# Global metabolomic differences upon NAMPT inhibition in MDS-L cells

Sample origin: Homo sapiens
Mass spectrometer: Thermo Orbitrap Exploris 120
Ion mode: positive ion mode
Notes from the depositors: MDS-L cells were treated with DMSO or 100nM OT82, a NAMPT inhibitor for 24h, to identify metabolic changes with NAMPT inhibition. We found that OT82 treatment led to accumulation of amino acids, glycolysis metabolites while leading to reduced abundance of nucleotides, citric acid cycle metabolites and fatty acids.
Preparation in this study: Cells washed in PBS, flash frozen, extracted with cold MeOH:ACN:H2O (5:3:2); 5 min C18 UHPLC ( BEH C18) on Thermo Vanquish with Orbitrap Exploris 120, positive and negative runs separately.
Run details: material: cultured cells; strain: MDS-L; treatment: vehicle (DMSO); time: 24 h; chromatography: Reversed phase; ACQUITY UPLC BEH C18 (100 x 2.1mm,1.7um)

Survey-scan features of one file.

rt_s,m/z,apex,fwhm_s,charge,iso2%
116,152.995,1.2e5,18,-,-
116,281.136,1.0e5,4,-,-
116,153.091,1.0e5,2,-,-
116,199.094,9.7e4,2,-,-
116,183.988,8.4e4,4,-,-
116,351.142,8.3e4,6,-,-
116,171.102,7.4e4,8,-,-
116,354.932,6.0e4,8,-,-
116,149.045,5.9e4,2,-,-
116,190.071,4.7e4,2,-,-
116,91.505,5.0e5,14,-,-
116,112.520,4.7e5,8,-,-
116,252.157,1.6e5,1,-,-
116,257.136,1.4e5,2,-,-
116,116.524,1.1e5,8,-,-
116,101.012,9.0e4,5,-,-
116,348.202,5.6e4,3,-,-
116,177.127,5.4e4,2,-,-
116,281.172,5.1e4,4,-,-
116,143.981,4.9e4,6,-,-
116,142.123,4.8e4,2,-,-
116,530.324,4.7e4,3,-,-
116,196.017,4.1e4,3,-,-
116,186.981,3.8e5,14,-,-
116,212.165,3.1e5,1,-,-
116,195.993,3.0e5,14,-,-
116,367.209,2.5e5,3,-,-
116,353.157,2.4e5,3,1,-
116,279.156,2.1e5,4,-,-
116,230.175,2.0e5,1,-,-
116,290.196,7.4e4,2,-,-
116,395.168,7.4e4,6,-,-
116,215.128,5.7e4,4,-,-
116,393.152,5.0e4,4,-,-
117,329.194,4.9e5,2,1,-
117,251.162,4.8e5,1,1,-
117,303.120,1.7e5,3,-,-
117,211.169,1.5e5,2,-,-
117,327.217,1.5e5,2,-,-
117,324.238,1.2e5,1,-,-
117,269.139,1.2e5,6,-,-
117,423.199,6.8e4,9,-,-
117,188.979,5.6e4,8,-,-
117,332.207,4.8e4,5,-,-
117,179.064,4.4e4,2,-,-
117,137.988,3.9e4,3,-,-
117,233.078,2.8e5,2,-,-
117,544.340,1.9e5,4,1,-
117,114.017,1.8e5,12,-,-
117,882.716,1.0e5,3,-,-
117,199.180,8.8e4,19,-,-
117,183.988,7.3e4,3,-,-
117,349.259,7.1e4,2,-,-
117,421.183,6.6e4,8,-,-
117,371.241,6.0e4,2,-,-
117,136.062,5.2e4,7,-,-
117,407.168,5.1e4,6,-,-
117,129.128,2.7e5,2,-,-
117,249.110,9.3e4,6,-,-
117,698.390,8.5e4,1,-,-
117,268.063,8.1e4,2,-,-
117,239.125,6.6e4,1,-,-
117,108.023,5.8e4,11,-,-
117,100.112,5.8e4,4,-,-
117,244.154,5.5e4,3,-,-
117,150.996,5.4e4,7,-,-
117,185.997,5.4e4,4,-,-
117,129.091,4.6e4,2,-,-
117,207.138,3.7e4,3,-,-
117,522.356,2.5e5,4,1,-
117,90.008,2.2e5,1,-,-
117,132.035,1.3e5,11,-,-
117,105.520,7.5e4,4,-,-
117,167.986,7.0e4,10,-,-
117,217.081,6.6e4,2,-,-
117,285.170,5.3e4,4,-,-
117,270.063,4.7e4,2,-,-
118,118.528,3.4e5,19,-,-
118,367.132,3.0e5,1,-,-
118,130.522,2.7e5,14,-,-
118,295.151,2.0e5,4,-,-
118,205.060,1.7e5,1,-,-
118,301.285,1.6e5,2,-,-
118,165.991,1.5e5,12,-,-
118,413.266,1.4e5,10,-,-
118,296.256,1.2e5,1,-,-
118,365.157,1.2e5,8,-,-
118,401.762,1.1e5,4,-,-
118,143.107,8.5e4,8,-,-
118,318.300,8.1e4,2,-,-
118,466.329,7.4e4,6,-,-
118,360.202,5.5e4,3,-,-
118,120.526,5.4e4,5,-,-
118,417.283,5.2e4,2,-,-
118,337.199,5.1e4,2,-,-
118,181.014,4.5e4,5,-,-
118,216.530,3.0e5,2,-,-
118,281.139,2.0e5,3,-,-
118,379.070,1.9e5,2,-,-
118,217.527,1.5e5,1,-,-
